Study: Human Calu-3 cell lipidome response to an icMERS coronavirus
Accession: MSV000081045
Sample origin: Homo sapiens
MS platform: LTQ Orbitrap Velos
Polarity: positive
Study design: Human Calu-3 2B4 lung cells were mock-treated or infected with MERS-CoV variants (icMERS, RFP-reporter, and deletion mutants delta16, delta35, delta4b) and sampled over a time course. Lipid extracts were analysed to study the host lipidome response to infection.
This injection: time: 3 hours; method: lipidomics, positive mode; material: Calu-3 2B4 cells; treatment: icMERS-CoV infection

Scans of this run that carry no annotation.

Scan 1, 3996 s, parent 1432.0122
438.235; I=62
604.705; I=36
609.620; I=40
849.546; I=54
853.655; I=60
854.635; I=28
855.547; I=35
879.637; I=29
886.813; I=32
906.907; I=67
914.629; I=75
917.957; I=32
1022.057; I=100
1086.898; I=56
1149.788; I=35
1319.583; I=31
1370.324; I=35
1414.528; I=39

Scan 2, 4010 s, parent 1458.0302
583.694; I=32
601.636; I=41
602.897; I=30
603.574; I=65
604.606; I=45
605.594; I=55
831.791; I=32
852.565; I=76
854.560; I=63
857.611; I=42
877.432; I=27
878.618; I=45
879.582; I=100
880.593; I=42
897.817; I=27
1049.896; I=45
1439.452; I=33
1440.290; I=73

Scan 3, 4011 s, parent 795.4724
183.994; I=57
340.033; I=9
403.497; I=37
420.514; I=6
421.459; I=93
538.714; I=8
539.610; I=6
654.707; I=21
670.820; I=7
671.818; I=10
735.624; I=100
736.603; I=44
738.710; I=6
739.730; I=9
751.654; I=8
776.899; I=19
777.755; I=19
778.677; I=24

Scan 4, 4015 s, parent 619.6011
135.019; I=7
137.053; I=5
149.134; I=7
177.152; I=5
205.193; I=5
268.300; I=55
269.273; I=16
281.253; I=8
289.308; I=5
296.366; I=5
297.300; I=8
340.402; I=10
345.382; I=35
363.418; I=72
368.452; I=100
373.450; I=16
391.457; I=30
601.719; I=19

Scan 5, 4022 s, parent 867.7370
125.000; I=3
146.982; I=17
184.073; I=100
185.077; I=10
682.650; I=3
683.652; I=13
684.660; I=28
807.647; I=4
808.654; I=12
867.726; I=3

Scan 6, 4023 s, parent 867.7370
184.074; I=11
474.336; I=3
475.489; I=3
682.790; I=2
684.723; I=6
726.794; I=6
743.712; I=9
782.679; I=13
807.713; I=20
808.767; I=100
809.949; I=4
823.714; I=3
824.766; I=7
849.051; I=3
849.903; I=9
850.780; I=5

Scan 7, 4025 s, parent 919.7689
95.084; I=2
146.981; I=4
184.073; I=100
185.077; I=11
229.823; I=3
378.203; I=3
493.352; I=3
634.688; I=3
639.142; I=5
649.884; I=3
663.509; I=4
675.133; I=3
685.637; I=3
736.629; I=8
832.579; I=3
833.305; I=3

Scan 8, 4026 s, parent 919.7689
549.434; I=19
550.577; I=18
637.603; I=16
639.177; I=35
645.591; I=14
649.614; I=14
663.639; I=14
674.742; I=19
735.792; I=15
831.772; I=14
832.776; I=28
837.861; I=27
854.742; I=18
859.675; I=100
860.755; I=45
883.852; I=19
901.025; I=27
901.999; I=49

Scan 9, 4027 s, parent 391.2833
71.038; I=14
113.053; I=29
148.950; I=100
166.944; I=22
261.098; I=18
279.150; I=92
294.285; I=3
373.425; I=9

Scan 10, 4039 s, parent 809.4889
340.066; I=18
417.510; I=53
435.498; I=100
791.155; I=2
792.417; I=17

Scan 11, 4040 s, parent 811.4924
184.019; I=5
334.386; I=3
340.069; I=22
341.077; I=8
342.046; I=8
361.402; I=4
435.528; I=100
437.497; I=74
537.617; I=3
627.680; I=6
628.668; I=6
751.599; I=42
752.641; I=21
767.749; I=9
768.723; I=9
792.879; I=9
793.882; I=24
794.668; I=30

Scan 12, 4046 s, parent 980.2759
147.066; I=20
149.045; I=69
207.032; I=18
221.084; I=87
225.043; I=51
239.095; I=26
266.999; I=19
281.051; I=100
285.010; I=29
299.062; I=64
326.967; I=11
341.018; I=87
344.977; I=17
355.070; I=82
359.029; I=65
400.984; I=15
415.037; I=39
429.089; I=21

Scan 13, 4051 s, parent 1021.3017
388.110; I=22
409.337; I=17
443.344; I=17
585.684; I=15
612.737; I=17
613.695; I=38
651.814; I=15
658.693; I=34
659.897; I=23
878.971; I=21
905.534; I=18
961.150; I=55
961.867; I=30
962.791; I=18
979.072; I=18
993.762; I=19
1002.969; I=100
1004.065; I=88

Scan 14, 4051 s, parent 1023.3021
637.680; I=13
786.705; I=18
791.715; I=25
805.756; I=20
809.167; I=12
814.938; I=11
833.776; I=15
859.870; I=11
877.512; I=14
885.156; I=14
927.257; I=11
962.224; I=18
966.315; I=23
982.061; I=15
987.083; I=19
1001.723; I=24
1005.414; I=57
1006.125; I=100

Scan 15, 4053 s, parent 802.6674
183.947; I=100
661.659; I=10
783.844; I=5
784.834; I=6

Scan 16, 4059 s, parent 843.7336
184.031; I=100
185.016; I=2
702.885; I=7
719.783; I=8
783.749; I=2
784.756; I=2
825.149; I=2
825.881; I=31

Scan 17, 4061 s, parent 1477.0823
599.558; I=6
600.678; I=7
601.617; I=45
602.558; I=42
855.585; I=9
856.594; I=7
873.491; I=23
874.701; I=24
875.522; I=92
876.565; I=100
877.697; I=7
878.697; I=12
881.660; I=6
882.616; I=11
884.675; I=6
899.615; I=18
900.582; I=10
901.623; I=8

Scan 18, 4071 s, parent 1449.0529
573.709; I=48
575.680; I=21
600.773; I=28
826.833; I=20
845.532; I=47
846.268; I=24
847.752; I=75
849.588; I=67
850.634; I=40
853.580; I=35
855.722; I=43
871.545; I=43
872.670; I=56
873.597; I=99
874.708; I=100
875.720; I=68
900.697; I=24
1430.749; I=30

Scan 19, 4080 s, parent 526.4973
507.569; I=1
526.498; I=100

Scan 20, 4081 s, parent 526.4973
507.691; I=100
508.612; I=91
509.574; I=85

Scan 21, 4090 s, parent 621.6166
141.019; I=29
155.036; I=35
169.148; I=46
183.106; I=41
197.081; I=32
211.138; I=41
225.271; I=41
239.163; I=58
253.177; I=29
297.241; I=56
309.236; I=65
347.374; I=78
365.327; I=100
379.357; I=31
407.430; I=38
435.459; I=38
592.706; I=21
603.625; I=43

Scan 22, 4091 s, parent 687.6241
669.789; I=100

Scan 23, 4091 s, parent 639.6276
157.995; I=4
173.079; I=21
201.128; I=31
205.169; I=3
219.257; I=3
387.371; I=3
433.476; I=5
527.033; I=5
579.834; I=9
580.628; I=4
581.540; I=6
583.594; I=4
589.924; I=4
597.461; I=5
621.720; I=100
622.749; I=14
623.672; I=6
624.460; I=3

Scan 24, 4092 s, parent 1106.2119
296.332; I=8
297.335; I=5
535.602; I=3
552.609; I=63
553.612; I=100
554.615; I=42
555.616; I=5

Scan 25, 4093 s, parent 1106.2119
552.933; I=92
553.619; I=100
554.421; I=29

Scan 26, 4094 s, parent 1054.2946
147.065; I=21
149.045; I=79
207.032; I=20
221.084; I=100
222.085; I=22
225.043; I=59
239.095; I=37
281.051; I=88
282.051; I=28
285.009; I=41
299.062; I=60
341.018; I=60
342.018; I=33
355.070; I=94
356.070; I=47
359.029; I=44
360.029; I=24
415.037; I=33

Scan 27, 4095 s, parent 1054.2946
147.066; I=17
149.045; I=51
207.033; I=15
221.084; I=77
225.043; I=41
239.095; I=24
266.999; I=16
281.051; I=80
285.010; I=31
299.062; I=52
326.966; I=12
341.018; I=54
344.976; I=13
355.070; I=100
359.029; I=41
400.985; I=17
415.037; I=33
429.088; I=12

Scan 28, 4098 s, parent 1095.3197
486.399; I=22
490.439; I=84
491.543; I=20
512.592; I=17
532.269; I=19
734.671; I=17
772.595; I=58
784.726; I=30
992.205; I=23
1034.226; I=26
1034.914; I=22
1036.781; I=36
1037.741; I=30
1049.176; I=20
1060.017; I=26
1077.096; I=100
1078.176; I=85
1086.603; I=23

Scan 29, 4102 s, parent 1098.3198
390.186; I=29
553.723; I=31
634.816; I=26
713.985; I=33
735.898; I=30
856.890; I=33
966.196; I=27
1010.016; I=27
1013.049; I=40
1013.893; I=60
1025.133; I=27
1036.349; I=30
1038.050; I=93
1038.940; I=68
1039.864; I=53
1041.074; I=38
1080.146; I=100
1081.346; I=68

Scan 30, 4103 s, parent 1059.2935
268.985; I=49
281.028; I=58
282.994; I=39
343.047; I=36
354.971; I=64
356.117; I=100
357.050; I=90
358.119; I=94
359.113; I=33
430.217; I=46
431.122; I=66
432.130; I=58
432.987; I=35
504.252; I=38
505.186; I=49
506.120; I=34
1041.039; I=52
1042.199; I=46

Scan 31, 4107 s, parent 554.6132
535.732; I=100
536.753; I=5

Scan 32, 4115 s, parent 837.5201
339.982; I=15
445.461; I=63
462.095; I=3
463.493; I=100
778.770; I=9
819.888; I=6
820.517; I=10

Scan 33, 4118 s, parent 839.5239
340.082; I=16
341.092; I=8
342.079; I=11
445.513; I=51
463.552; I=95
465.566; I=99
564.636; I=6
761.650; I=6
762.585; I=22
779.790; I=80
780.733; I=100
791.728; I=6
792.691; I=36
795.845; I=9
796.871; I=7
820.937; I=10
821.929; I=15
822.645; I=34

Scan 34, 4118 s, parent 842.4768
95.085; I=5
109.101; I=4
133.101; I=4
184.073; I=100
201.164; I=4
203.180; I=7
257.211; I=4
285.242; I=5
313.252; I=5
451.415; I=8
495.441; I=28
521.456; I=27
543.439; I=4
569.456; I=13
571.472; I=4
597.487; I=19
625.518; I=15
842.476; I=51

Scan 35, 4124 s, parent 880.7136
183.998; I=75
311.249; I=4
535.512; I=55
579.596; I=7
594.649; I=6
605.688; I=7
609.597; I=3
635.647; I=5
696.533; I=4
697.754; I=6
739.795; I=4
819.872; I=8
820.748; I=100
821.730; I=100
822.347; I=4
837.851; I=6
863.096; I=8
863.883; I=18

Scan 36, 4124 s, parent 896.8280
95.085; I=2
109.101; I=3
125.000; I=2
146.982; I=7
184.073; I=100
185.078; I=3
207.998; I=12
624.527; I=3
689.643; I=2
713.629; I=4

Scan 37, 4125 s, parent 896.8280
455.434; I=16
479.560; I=19
548.502; I=12
549.578; I=14
599.601; I=20
615.466; I=15
621.723; I=17
625.616; I=24
641.601; I=19
711.598; I=14
713.723; I=11
735.702; I=12
811.775; I=12
836.758; I=18
837.796; I=45
838.769; I=14
878.739; I=50
879.866; I=100

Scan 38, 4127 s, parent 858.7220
183.974; I=100
184.964; I=21
186.014; I=4
474.439; I=3
575.488; I=3
594.680; I=2
601.623; I=2
602.666; I=3
673.738; I=4
675.429; I=3
717.729; I=86
798.256; I=2
798.977; I=4
799.746; I=4
800.776; I=4
840.019; I=3
840.853; I=10
841.839; I=8

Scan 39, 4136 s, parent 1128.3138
147.066; I=22
149.045; I=63
207.032; I=17
221.084; I=95
225.043; I=58
239.095; I=26
266.999; I=24
281.051; I=82
285.010; I=38
299.062; I=51
326.965; I=10
341.018; I=80
344.977; I=18
355.070; I=100
359.029; I=56
400.983; I=22
415.037; I=26
429.088; I=22

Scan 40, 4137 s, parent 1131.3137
149.045; I=83
221.084; I=100
222.085; I=30
225.043; I=66
239.095; I=30
281.051; I=74
282.051; I=31
285.010; I=36
299.061; I=47
300.062; I=26
341.017; I=67
342.018; I=39
343.016; I=36
355.070; I=68
356.070; I=49
357.068; I=33
359.028; I=46
360.029; I=27

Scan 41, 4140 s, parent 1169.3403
558.457; I=23
559.348; I=16
560.613; I=86
561.552; I=61
608.620; I=23
662.659; I=20
749.688; I=19
799.952; I=21
868.671; I=27
881.291; I=15
1068.533; I=25
1082.099; I=25
1096.215; I=26
1109.994; I=67
1117.407; I=17
1130.295; I=19
1134.341; I=24
1152.356; I=100

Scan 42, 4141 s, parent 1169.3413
532.646; I=15
558.673; I=12
560.592; I=100
561.610; I=16
584.474; I=13
586.704; I=12
643.604; I=11
800.783; I=10
820.801; I=13
871.961; I=11
981.161; I=12
1025.067; I=21
1081.159; I=11
1109.164; I=28
1111.305; I=21
1133.311; I=14
1151.343; I=55
1152.163; I=17

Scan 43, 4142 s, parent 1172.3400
525.321; I=31
546.521; I=24
562.604; I=24
588.478; I=23
621.059; I=23
667.351; I=32
679.440; I=21
705.584; I=20
771.673; I=24
772.383; I=27
789.827; I=34
816.727; I=21
844.951; I=24
919.809; I=29
920.799; I=72
1098.127; I=51
1112.268; I=60
1153.986; I=100

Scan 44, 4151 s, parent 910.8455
469.470; I=16
507.618; I=9
580.563; I=27
581.525; I=28
609.628; I=11
611.588; I=11
633.677; I=26
634.700; I=64
635.659; I=100
735.793; I=9
825.650; I=13
847.551; I=10
851.831; I=9
852.841; I=18
863.775; I=19
875.820; I=14
893.190; I=33
893.849; I=53

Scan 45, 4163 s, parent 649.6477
126.964; I=16
141.111; I=25
155.045; I=37
169.163; I=34
183.120; I=37
197.176; I=42
211.113; I=41
225.157; I=36
239.175; I=50
253.291; I=32
267.272; I=21
281.202; I=27
297.261; I=61
337.334; I=61
375.402; I=100
393.398; I=85
407.436; I=20
631.671; I=37

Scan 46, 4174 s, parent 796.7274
495.551; I=25
496.554; I=62
497.571; I=41
521.585; I=20
522.597; I=58
523.596; I=68
524.590; I=43
525.594; I=38
549.617; I=29
550.630; I=100
551.601; I=87
577.666; I=8
578.665; I=24
579.650; I=24
737.715; I=6
778.781; I=9
779.847; I=20

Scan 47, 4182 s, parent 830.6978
183.961; I=100
547.533; I=3
548.584; I=3
573.606; I=3
575.643; I=5
576.604; I=6
601.613; I=4
602.620; I=4
689.789; I=7
811.887; I=2
812.919; I=5

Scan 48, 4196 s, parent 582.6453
296.502; I=7
297.511; I=8
324.539; I=7
325.539; I=10
353.564; I=6
563.861; I=100

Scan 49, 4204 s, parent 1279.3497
281.044; I=44
282.060; I=22
325.139; I=27
341.088; I=50
342.013; I=36
343.042; I=22
355.082; I=100
356.051; I=93
357.029; I=57
358.081; I=19
429.124; I=80
430.073; I=84
431.112; I=37
432.151; I=27
503.258; I=43
504.187; I=30
505.220; I=36
1261.423; I=19

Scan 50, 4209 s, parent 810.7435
510.536; I=28
511.506; I=20
523.594; I=25
524.581; I=53
525.560; I=45
535.554; I=26
536.574; I=84
537.578; I=100
538.591; I=52
539.576; I=48
550.592; I=38
551.592; I=54
552.584; I=28
553.592; I=29
563.612; I=15
564.576; I=53
565.580; I=66
793.843; I=23

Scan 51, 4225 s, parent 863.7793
313.291; I=35
507.610; I=20
533.499; I=56
551.523; I=100
552.598; I=36
562.533; I=21
564.561; I=38
569.548; I=17
577.735; I=20
578.615; I=25
589.640; I=31
590.563; I=52
604.696; I=25
607.603; I=21
828.770; I=19
845.169; I=26
845.926; I=63
846.864; I=77

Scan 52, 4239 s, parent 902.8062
576.590; I=3
577.601; I=7
578.618; I=10
579.610; I=7
601.618; I=32
602.650; I=98
603.638; I=100
604.621; I=35
605.632; I=33
628.689; I=6
629.638; I=5
630.760; I=3
631.672; I=3
843.668; I=5
866.884; I=3
867.888; I=11
884.913; I=23
885.912; I=84

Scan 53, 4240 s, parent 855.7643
509.596; I=43
510.610; I=67
570.616; I=7
571.567; I=20
572.592; I=45
573.597; I=24
574.644; I=17
575.630; I=8
576.702; I=8
597.606; I=40
598.629; I=100
599.625; I=35
600.624; I=31
601.646; I=13
609.623; I=6
610.626; I=10
626.674; I=9
838.872; I=38

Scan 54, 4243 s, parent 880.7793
551.573; I=7
574.557; I=7
576.638; I=11
577.598; I=6
578.633; I=7
579.619; I=6
596.575; I=6
597.612; I=52
598.606; I=100
599.607; I=58
600.606; I=61
601.608; I=18
602.611; I=8
623.633; I=34
624.617; I=85
625.620; I=47
626.611; I=28
627.590; I=8

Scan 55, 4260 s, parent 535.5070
120.994; I=21
123.072; I=23
134.970; I=26
137.087; I=17
155.078; I=26
163.110; I=17
169.121; I=16
191.184; I=18
219.134; I=19
225.164; I=38
237.250; I=29
263.278; I=27
281.254; I=54
289.268; I=52
295.252; I=40
307.282; I=100
461.521; I=26
517.526; I=59

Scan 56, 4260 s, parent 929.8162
351.272; I=6
578.661; I=21
579.639; I=32
580.666; I=13
601.617; I=25
602.629; I=6
628.677; I=14
629.668; I=21
630.674; I=12
645.587; I=30
646.676; I=6
654.681; I=11
655.673; I=21
656.695; I=15
673.643; I=27
894.911; I=7
911.909; I=50
912.933; I=100

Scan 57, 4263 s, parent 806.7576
125.000; I=3
184.073; I=100
185.077; I=16
186.077; I=5
267.268; I=7
268.272; I=4

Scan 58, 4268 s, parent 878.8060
577.602; I=34
578.604; I=100
579.567; I=89
603.628; I=11
604.631; I=40
605.614; I=42
606.725; I=2
860.858; I=3
861.820; I=25

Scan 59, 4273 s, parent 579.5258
123.103; I=9
135.056; I=14
137.074; I=11
149.082; I=10
151.076; I=10
165.124; I=9
221.213; I=7
239.228; I=57
240.205; I=40
247.245; I=21
248.242; I=23
265.267; I=97
266.231; I=100
267.215; I=14
313.309; I=16
314.321; I=20
321.302; I=16
322.309; I=22

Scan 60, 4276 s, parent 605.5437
135.086; I=11
149.111; I=8
151.111; I=6
163.114; I=6
165.172; I=6
247.274; I=24
248.265; I=16
265.291; I=100
266.276; I=73
267.267; I=14
293.328; I=6
321.359; I=20
322.347; I=18
339.355; I=12
340.358; I=16
341.359; I=6
530.640; I=23
531.669; I=8
